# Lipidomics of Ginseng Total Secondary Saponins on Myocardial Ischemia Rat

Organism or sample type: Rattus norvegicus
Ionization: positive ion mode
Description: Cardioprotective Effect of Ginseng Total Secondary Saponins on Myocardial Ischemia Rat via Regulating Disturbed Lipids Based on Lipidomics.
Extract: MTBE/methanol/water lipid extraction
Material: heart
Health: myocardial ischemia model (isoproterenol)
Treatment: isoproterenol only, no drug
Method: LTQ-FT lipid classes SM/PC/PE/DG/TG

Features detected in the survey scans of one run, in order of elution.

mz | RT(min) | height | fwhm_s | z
515.239 | 1.53 | 3.9e3 | 4 | -
724.568 | 3.33 | 6.8e3 | 4 | -
809.621 | 3.44 | 7.5e3 | 7 | -
837.652 | 3.44 | 2.7e3 | 13 | -
905.679 | 3.53 | 3.5e3 | 5 | -
415.169 | 3.93 | 7.0e3 | 5 | -
533.325 | 4.32 | 4.2e3 | 9 | -
927.661 | 4.66 | 3.4e3 | 41 | -
407.240 | 4.92 | 4.3e3 | 4 | -
696.537 | 4.92 | 2.6e3 | 64 | -
816.582 | 5.02 | 2.0e3 | 11 | -
793.598 | 5.38 | 1.9e3 | 12 | -
928.665 | 5.40 | 1.9e3 | 29 | -
696.537 | 5.49 | 1.9e3 | 12 | -
752.249 | 5.74 | 2.4e3 | 9 | -
788.210 | 6.10 | 3.1e3 | 11 | -
720.223 | 6.12 | 2.8e3 | 17 | -
928.665 | 6.30 | 2.0e3 | 22 | -
676.234 | 6.57 | 2.3e3 | 8 | -
616.176 | 6.65 | 3.0e3 | 6 | -
697.542 | 6.65 | 1.9e3 | 15 | -
814.545 | 6.66 | 1.4e3 | 14 | -
440.337 | 6.70 | 9.0e3 | 7 | -
685.271 | 6.70 | 6.7e3 | 11 | -
680.316 | 6.70 | 6.2e3 | 16 | -
681.518 | 6.70 | 1.7e3 | 7 | -
837.654 | 6.75 | 1.3e3 | 9 | -
468.308 | 6.79 | 5.2e3 | 5 | -
928.665 | 6.89 | 4.4e3 | 42 | -
647.233 | 6.95 | 3.9e3 | 20 | -
590.237 | 6.98 | 2.6e3 | 9 | -
837.652 | 7.00 | 1.7e3 | 15 | -
518.324 | 7.02 | 7.7e3 | 8 | -
522.259 | 7.04 | 6.5e3 | 5 | -
681.518 | 7.09 | 1.9e3 | 9 | -
597.303 | 7.12 | 9.5e3 | 6 | -
619.285 | 7.12 | 8.8e3 | 6 | -
516.306 | 7.12 | 5.0e3 | 4 | -
696.537 | 7.14 | 5.9e3 | 24 | -
809.621 | 7.14 | 5.5e3 | 22 | 1
476.277 | 7.14 | 3.8e3 | 13 | -
703.499 | 7.14 | 2.9e3 | 41 | -
603.292 | 7.17 | 4.1e3 | 4 | -
592.264 | 7.19 | 8.6e3 | 6 | -
544.264 | 7.19 | 4.4e3 | 6 | -
478.322 | 7.29 | 5.3e3 | 4 | -
614.330 | 7.31 | 9.2e3 | 4 | -
516.306 | 7.31 | 7.5e3 | 5 | -
603.292 | 7.32 | 2.6e3 | 6 | -
671.218 | 7.36 | 5.1e3 | 11 | -
603.269 | 7.37 | 4.8e3 | 5 | -
698.178 | 7.39 | 6.6e3 | 7 | -
574.314 | 7.39 | 6.2e3 | 6 | -
531.269 | 7.42 | 7.8e3 | 4 | -
520.387 | 7.52 | 6.1e3 | 7 | -
503.283 | 7.61 | 9.4e3 | 10 | -
544.324 | 7.73 | 8.1e3 | 7 | -
616.345 | 7.93 | 9.8e3 | 7 | -
496.395 | 8.04 | 8.2e3 | 7 | -
496.288 | 8.04 | 6.4e3 | 10 | -
496.293 | 8.04 | 5.8e3 | 8 | -
496.312 | 8.06 | 9.7e3 | 7 | -
496.376 | 8.06 | 6.3e3 | 8 | -
696.536 | 8.23 | 6.4e3 | 11 | -
528.329 | 8.28 | 9.4e3 | 9 | -
511.303 | 8.28 | 8.3e3 | 6 | -
403.233 | 8.31 | 9.2e3 | 8 | -
680.515 | 8.31 | 8.9e3 | 8 | -
793.598 | 8.51 | 7.7e3 | 23 | -
504.285 | 8.66 | 5.9e3 | 6 | -
728.169 | 8.67 | 4.5e3 | 9 | -
810.626 | 8.69 | 6.0e3 | 13 | -
530.358 | 8.69 | 4.4e3 | 6 | -
468.298 | 8.70 | 5.7e3 | 8 | -
518.324 | 8.72 | 6.0e3 | 5 | -
440.373 | 8.77 | 7.9e3 | 7 | -
570.278 | 8.79 | 4.6e3 | 7 | -
466.329 | 8.80 | 6.6e3 | 5 | -
928.665 | 8.83 | 4.6e3 | 19 | -
713.249 | 8.87 | 4.4e3 | 10 | -
530.301 | 8.90 | 3.9e3 | 7 | -
927.661 | 8.92 | 8.1e3 | 17 | -
441.188 | 8.93 | 2.7e3 | 7 | -
816.583 | 8.95 | 5.3e3 | 19 | -
703.499 | 8.95 | 3.9e3 | 7 | -
696.538 | 9.02 | 8.7e3 | 10 | -
644.207 | 9.56 | 7.6e3 | 12 | -
810.624 | 9.58 | 6.0e3 | 7 | -
685.577 | 9.60 | 9.5e3 | 4 | -
468.345 | 9.60 | 8.6e3 | 4 | -
713.510 | 9.60 | 7.4e3 | 5 | -
704.264 | 9.66 | 6.3e3 | 14 | -
830.551 | 9.81 | 8.5e3 | 7 | -
439.282 | 9.83 | 6.1e3 | 5 | -
439.133 | 10.04 | 8.6e3 | 4 | -
590.237 | 10.11 | 3.7e3 | 22 | -
426.217 | 10.11 | 2.4e3 | 10 | -
704.264 | 10.13 | 3.6e3 | 26 | -
532.337 | 10.14 | 8.6e3 | 5 | -
441.188 | 10.14 | 4.7e3 | 6 | -
697.541 | 10.16 | 4.0e3 | 14 | -
794.601 | 10.21 | 2.6e3 | 11 | -
830.551 | 10.41 | 6.7e3 | 12 | -
588.409 | 10.44 | 6.4e3 | 27 | -
701.469 | 10.44 | 4.0e3 | 14 | -
644.207 | 10.49 | 6.6e3 | 5 | -
733.453 | 10.52 | 8.7e3 | 7 | -
404.236 | 10.59 | 8.8e3 | 22 | -
490.425 | 10.59 | 8.7e3 | 5 | -
990.547 | 10.71 | 8.1e3 | 9 | -
916.531 | 10.76 | 8.7e3 | 6 | -
644.206 | 10.76 | 5.1e3 | 8 | -
717.467 | 10.81 | 9.0e3 | 11 | -
810.625 | 10.83 | 9.0e3 | 13 | -
545.402 | 10.86 | 8.9e3 | 6 | -
969.483 | 10.89 | 7.6e3 | 14 | -
905.681 | 10.89 | 7.5e3 | 6 | -
404.236 | 10.95 | 6.0e3 | 7 | -
401.770 | 11.13 | 4.0e3 | 5 | -
815.491 | 11.19 | 7.5e3 | 23 | -
463.318 | 11.19 | 3.9e3 | 8 | -
590.236 | 11.20 | 5.5e3 | 8 | -
717.467 | 11.24 | 9.2e3 | 17 | -
880.510 | 11.24 | 8.8e3 | 10 | -
588.410 | 11.27 | 6.8e3 | 8 | -
441.188 | 11.30 | 7.7e3 | 18 | -
798.586 | 11.62 | 5.9e3 | 5 | -
788.617 | 13.66 | 8.0e3 | 10 | -
847.697 | 13.91 | 8.6e3 | 6 | -
888.765 | 14.23 | 8.3e3 | 9 | -
830.552 | 14.30 | 6.7e3 | 7 | -
441.189 | 14.34 | 6.5e3 | 11 | -
782.569 | 14.39 | 8.7e3 | 11 | -
923.708 | 14.47 | 5.3e3 | 6 | -
816.585 | 14.62 | 8.4e3 | 16 | -
441.189 | 14.64 | 8.3e3 | 5 | -
566.427 | 14.69 | 8.7e3 | 11 | -
882.754 | 14.78 | 7.1e3 | 6 | -
927.660 | 15.18 | 9.0e3 | 7 | -
949.763 | 16.93 | 8.4e3 | 10 | -
876.766 | 16.93 | 4.8e3 | 4 | -
938.854 | 16.96 | 9.5e3 | 8 | -
794.600 | 17.02 | 7.7e3 | 7 | -
872.717 | 17.02 | 7.3e3 | 5 | -
873.772 | 17.45 | 8.9e3 | 7 | -
883.752 | 17.45 | 8.8e3 | 6 | -
846.754 | 17.50 | 4.0e3 | 6 | -
898.735 | 17.56 | 5.3e3 | 21 | -
718.471 | 17.58 | 6.9e3 | 11 | -
403.232 | 17.64 | 6.0e3 | 20 | -
900.748 | 17.64 | 4.8e3 | 11 | -
425.214 | 17.65 | 6.8e3 | 7 | -
869.699 | 17.70 | 3.9e3 | 8 | -
441.188 | 17.78 | 9.0e3 | 5 | -
718.469 | 17.80 | 7.7e3 | 6 | -
954.797 | 17.89 | 9.0e3 | 8 | -
425.214 | 18.11 | 6.4e3 | 15 | -
718.470 | 18.11 | 6.1e3 | 19 | -
897.730 | 18.16 | 6.5e3 | 18 | -
905.837 | 18.17 | 6.8e3 | 15 | -
879.820 | 18.19 | 9.2e3 | 8 | -
810.625 | 18.20 | 7.5e3 | 34 | -
890.853 | 18.22 | 5.5e3 | 8 | -
895.714 | 18.27 | 7.0e3 | 38 | -
894.848 | 18.28 | 9.4e3 | 9 | 1
794.601 | 18.28 | 6.3e3 | 13 | -
899.788 | 18.28 | 6.1e3 | 19 | -
921.729 | 18.28 | 5.2e3 | 9 | -
905.680 | 18.28 | 4.7e3 | 12 | -
846.754 | 18.41 | 4.4e3 | 17 | -
429.240 | 18.43 | 7.9e3 | 23 | -
830.551 | 18.43 | 6.2e3 | 8 | -
816.585 | 18.46 | 2.6e3 | 11 | -
905.836 | 18.52 | 6.3e3 | 6 | -
898.785 | 18.70 | 9.4e3 | 13 | -
1012.927 | 18.70 | 9.0e3 | 5 | -
849.773 | 18.70 | 7.5e3 | 15 | -
955.809 | 18.70 | 7.1e3 | 5 | -
981.825 | 18.70 | 7.0e3 | 9 | -
1007.840 | 18.70 | 6.8e3 | 4 | -
905.679 | 18.70 | 4.8e3 | 9 | -
897.731 | 18.71 | 6.6e3 | 17 | -
881.756 | 18.71 | 3.2e3 | 4 | -
879.820 | 18.73 | 5.3e3 | 13 | -
703.498 | 18.76 | 5.8e3 | 13 | -
815.492 | 18.79 | 5.0e3 | 23 | -
898.733 | 18.92 | 5.9e3 | 43 | -
403.232 | 18.95 | 5.5e3 | 29 | -
872.769 | 18.97 | 9.7e3 | 25 | -
718.470 | 18.97 | 7.9e3 | 6 | -
794.602 | 18.97 | 4.3e3 | 9 | -
895.715 | 18.99 | 6.3e3 | 40 | -
897.730 | 19.05 | 5.8e3 | 18 | -
899.787 | 19.07 | 5.6e3 | 18 | -
905.679 | 19.07 | 4.1e3 | 7 | -
898.734 | 19.13 | 4.9e3 | 5 | -
803.541 | 19.15 | 2.7e3 | 6 | -
905.835 | 19.21 | 4.7e3 | 36 | -
815.492 | 19.23 | 3.3e3 | 14 | -
819.517 | 19.31 | 4.4e3 | 6 | -
794.602 | 19.32 | 4.5e3 | 34 | -
905.680 | 19.32 | 4.3e3 | 7 | -
566.427 | 19.44 | 4.9e3 | 22 | -
830.551 | 19.44 | 4.2e3 | 18 | -
898.734 | 19.44 | 3.7e3 | 23 | -
703.499 | 19.45 | 4.6e3 | 14 | -
681.518 | 19.49 | 5.0e3 | 10 | -
1014.942 | 19.50 | 5.1e3 | 9 | 1
937.898 | 19.50 | 3.6e3 | 10 | -
812.655 | 19.54 | 3.1e3 | 22 | -
936.895 | 19.57 | 6.5e3 | 10 | -
413.266 | 19.57 | 5.0e3 | 47 | -
873.772 | 19.57 | 2.8e3 | 8 | -
425.215 | 19.59 | 9.2e3 | 38 | -
803.543 | 19.59 | 5.0e3 | 15 | -
879.820 | 19.62 | 4.5e3 | 15 | -
905.836 | 19.65 | 5.4e3 | 9 | -
718.470 | 19.65 | 4.6e3 | 30 | -
927.662 | 19.65 | 4.0e3 | 13 | -
819.517 | 19.70 | 2.8e3 | 15 | -
815.490 | 19.73 | 3.9e3 | 29 | -
442.192 | 19.90 | 2.7e3 | 5 | -
879.821 | 20.01 | 4.1e3 | 22 | -
403.232 | 20.05 | 5.1e3 | 23 | -
697.541 | 20.06 | 4.3e3 | 10 | -
566.427 | 20.18 | 4.0e3 | 25 | -
819.517 | 20.19 | 4.4e3 | 13 | -
591.240 | 20.23 | 2.8e3 | 12 | -
899.788 | 20.23 | 2.6e3 | 8 | -
442.192 | 20.24 | 2.6e3 | 5 | -
430.243 | 20.24 | 2.2e3 | 11 | -
851.789 | 20.33 | 4.6e3 | 27 | -
794.601 | 20.34 | 3.4e3 | 18 | -
1016.956 | 20.34 | 3.1e3 | 7 | -
815.490 | 20.44 | 4.5e3 | 11 | -
591.240 | 20.44 | 2.3e3 | 7 | -
898.785 | 20.62 | 4.4e3 | 9 | -
591.240 | 20.65 | 3.5e3 | 10 | -
590.237 | 20.70 | 8.9e3 | 40 | -
901.804 | 20.70 | 5.4e3 | 58 | -
588.410 | 20.70 | 5.1e3 | 13 | -
681.518 | 20.70 | 4.6e3 | 46 | -
904.834 | 20.70 | 3.7e3 | 12 | -
442.192 | 20.70 | 2.8e3 | 5 | -
849.772 | 20.72 | 4.5e3 | 9 | -
851.787 | 20.77 | 2.9e3 | 6 | -
815.490 | 20.80 | 3.6e3 | 18 | -
442.192 | 20.85 | 3.5e3 | 14 | -
878.818 | 20.85 | 3.3e3 | 9 | -
413.266 | 20.87 | 4.1e3 | 26 | -
697.541 | 20.92 | 4.0e3 | 12 | -
903.820 | 20.95 | 5.3e3 | 13 | -
810.625 | 20.95 | 5.0e3 | 26 | -
403.233 | 20.95 | 4.9e3 | 21 | -
430.244 | 20.95 | 4.5e3 | 4 | -
849.772 | 20.95 | 3.7e3 | 23 | -
819.517 | 20.95 | 3.6e3 | 29 | -
816.495 | 20.95 | 3.2e3 | 4 | -
718.470 | 21.10 | 4.1e3 | 22 | -
851.788 | 21.27 | 3.5e3 | 37 | -
413.266 | 21.30 | 5.4e3 | 16 | -
815.491 | 21.30 | 3.7e3 | 23 | -
718.470 | 21.35 | 5.2e3 | 5 | -
898.785 | 21.38 | 4.3e3 | 19 | -
901.804 | 21.45 | 3.3e3 | 51 | -
849.772 | 21.47 | 3.9e3 | 19 | -
905.680 | 21.47 | 3.9e3 | 5 | -
792.564 | 21.47 | 2.6e3 | 7 | -
794.601 | 21.50 | 4.3e3 | 43 | -
697.541 | 21.55 | 3.9e3 | 13 | -
430.244 | 21.55 | 3.0e3 | 17 | -
703.499 | 21.60 | 2.8e3 | 6 | -
819.517 | 21.62 | 4.3e3 | 23 | -
903.820 | 21.62 | 4.3e3 | 23 | -
425.215 | 21.65 | 8.3e3 | 6 | -
591.240 | 21.69 | 3.5e3 | 20 | -
850.786 | 21.78 | 6.1e3 | 12 | -
792.565 | 21.78 | 1.3e3 | 6 | -
849.772 | 21.82 | 1.9e3 | 8 | -
681.518 | 21.83 | 4.8e3 | 29 | -
819.517 | 21.88 | 4.1e3 | 7 | -
588.409 | 22.04 | 4.1e3 | 44 | -
566.428 | 22.05 | 3.7e3 | 13 | -
850.787 | 22.09 | 5.3e3 | 14 | -
442.192 | 22.09 | 3.1e3 | 40 | -
849.774 | 22.15 | 3.8e3 | 7 | -
463.318 | 22.15 | 3.2e3 | 5 | -
679.489 | 22.17 | 1.6e3 | 17 | -
718.471 | 22.21 | 3.4e3 | 16 | -
875.813 | 22.22 | 2.1e3 | 8 | -
430.243 | 22.24 | 2.7e3 | 16 | -
681.517 | 22.29 | 3.4e3 | 12 | -
794.601 | 22.37 | 3.7e3 | 46 | -
819.516 | 22.42 | 4.3e3 | 15 | -
679.488 | 22.42 | 1.8e3 | 13 | -
901.804 | 22.46 | 2.2e3 | 12 | -
827.440 | 22.47 | 2.7e3 | 4 | -
815.492 | 22.49 | 3.9e3 | 16 | -
591.240 | 22.49 | 2.9e3 | 33 | -
848.770 | 22.51 | 3.8e3 | 21 | -
872.770 | 22.51 | 3.2e3 | 4 | -
425.214 | 22.52 | 9.2e3 | 53 | -
413.266 | 22.52 | 3.9e3 | 11 | -
718.470 | 22.52 | 3.4e3 | 9 | -
566.427 | 22.69 | 2.5e3 | 12 | -
591.240 | 22.71 | 4.6e3 | 7 | -
430.243 | 22.71 | 3.2e3 | 13 | -
848.770 | 22.77 | 4.3e3 | 20 | -
872.769 | 22.79 | 4.2e3 | 13 | -
588.409 | 22.79 | 3.3e3 | 19 | -
718.470 | 22.81 | 3.1e3 | 7 | -
819.516 | 22.89 | 4.3e3 | 23 | -
794.601 | 22.93 | 4.0e3 | 29 | -
903.820 | 22.93 | 2.4e3 | 10 | -
697.541 | 22.94 | 3.0e3 | 6 | -
413.266 | 22.96 | 5.5e3 | 18 | -
681.517 | 22.96 | 5.1e3 | 37 | -
403.232 | 22.96 | 4.7e3 | 15 | -
875.789 | 22.96 | 4.5e3 | 33 | -
566.427 | 22.96 | 3.1e3 | 20 | -
905.680 | 23.08 | 3.4e3 | 6 | -
442.192 | 23.16 | 3.0e3 | 12 | -
903.820 | 23.21 | 2.2e3 | 7 | -
591.240 | 23.26 | 3.1e3 | 9 | -
463.319 | 23.40 | 2.9e3 | 11 | -
679.489 | 23.40 | 2.0e3 | 18 | -
819.517 | 23.45 | 3.3e3 | 22 | -
566.428 | 23.46 | 2.6e3 | 13 | -
703.499 | 23.53 | 2.2e3 | 10 | -
830.550 | 23.55 | 3.0e3 | 14 | -
442.191 | 23.55 | 2.9e3 | 7 | -
591.241 | 23.55 | 2.6e3 | 19 | -
875.788 | 23.58 | 3.3e3 | 14 | -
848.768 | 23.63 | 2.5e3 | 7 | -
463.318 | 23.68 | 3.4e3 | 9 | -
442.191 | 23.68 | 3.2e3 | 9 | -
588.409 | 23.72 | 3.9e3 | 7 | -
877.805 | 23.80 | 4.0e3 | 16 | -
830.551 | 23.82 | 2.7e3 | 7 | -
